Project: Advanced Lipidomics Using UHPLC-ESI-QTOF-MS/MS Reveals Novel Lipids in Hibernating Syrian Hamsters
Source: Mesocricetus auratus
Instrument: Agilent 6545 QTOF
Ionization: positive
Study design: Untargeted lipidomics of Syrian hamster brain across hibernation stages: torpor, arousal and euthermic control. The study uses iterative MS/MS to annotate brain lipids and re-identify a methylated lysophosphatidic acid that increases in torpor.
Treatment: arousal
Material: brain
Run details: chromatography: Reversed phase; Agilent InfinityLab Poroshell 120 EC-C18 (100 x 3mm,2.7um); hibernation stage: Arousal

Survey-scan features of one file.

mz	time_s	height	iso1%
683.595	712	9.1e2	-
531.407	713	2.7e3	-
739.621	713	2.5e3	68
636.639	713	2.3e3	-
497.425	713	1.6e3	-
725.605	713	1.4e3	-
586.460	713	1.2e3	-
787.553	714	2.2e3	-
585.445	714	2.0e3	-
796.619	714	1.6e3	-
698.589	714	9.1e2	-
1171.320	715	3.2e3	90
603.532	715	3.2e3	-
749.531	715	3.0e3	-
483.409	715	2.5e3	-
618.568	715	2.3e3	-
641.507	715	1.9e3	60
1131.295	715	1.4e3	-
350.326	715	1.4e3	-
601.473	715	1.3e3	-
544.455	715	1.0e3	-
495.481	715	9.8e2	-
642.582	716	3.2e3	-
831.682	716	3.0e3	-
767.652	716	2.8e3	-
523.511	716	2.4e3	49
659.509	716	1.7e3	-
823.511	716	1.7e3	69
540.530	716	1.5e3	-
725.522	716	1.2e3	-
613.512	716	9.8e2	-
917.664	717	2.7e3	-
580.580	717	1.7e3	-
743.617	717	1.5e3	-
711.590	717	1.2e3	-
701.572	717	1.1e3	-
539.514	717	1.1e3	-
456.285	717	1.1e3	-
547.400	717	1.0e3	-
479.406	717	9.9e2	-
666.636	718	3.7e3	-
882.616	718	3.6e3	-
600.470	718	3.3e3	-
305.303	718	3.1e3	-
812.613	718	2.8e3	-
579.581	718	2.5e3	-
932.672	718	2.1e3	-
666.463	718	1.6e3	-
788.556	718	1.6e3	-
753.636	718	1.6e3	77
695.631	718	1.4e3	-
648.620	718	1.3e3	-
651.603	718	1.2e3	-
509.500	718	9.6e2	-
726.622	718	8.9e2	-
621.520	719	3.5e3	52
762.644	719	3.2e3	-
628.602	719	2.7e3	-
432.280	719	2.6e3	-
744.591	719	2.1e3	76
740.636	719	1.8e3	-
583.564	719	1.7e3	-
741.635	719	1.6e3	-
768.657	719	1.5e3	-
682.627	719	1.4e3	-
727.619	719	1.2e3	-
752.658	719	1.2e3	-
694.628	719	1.2e3	-
525.498	719	1.1e3	-
858.640	720	2.6e3	-
839.704	720	2.5e3	-
635.613	720	1.4e3	-
792.601	720	1.2e3	-
759.523	720	1.1e3	-
750.555	720	9.8e2	-
926.783	720	8.4e2	-
1246.341	721	3.4e3	-
830.603	721	2.6e3	-
737.539	721	2.4e3	52
100.076	721	1.5e3	-
715.588	721	1.3e3	-
568.546	721	1.1e3	-
753.665	721	1.1e3	-
597.577	721	9.8e2	-
773.538	722	2.2e3	-
537.533	722	2.1e3	-
643.596	722	2.1e3	-
664.589	722	1.2e3	-
799.247	722	1.1e3	-
370.387	722	1.0e3	-
723.667	722	8.2e2	-
680.480	723	2.9e3	-
357.147	723	1.5e3	-
724.684	723	1.4e3	-
868.679	723	1.3e3	60
832.610	723	1.3e3	-
882.750	723	1.2e3	-
637.586	723	1.1e3	-
781.667	724	2.2e3	-
534.442	724	1.7e3	-
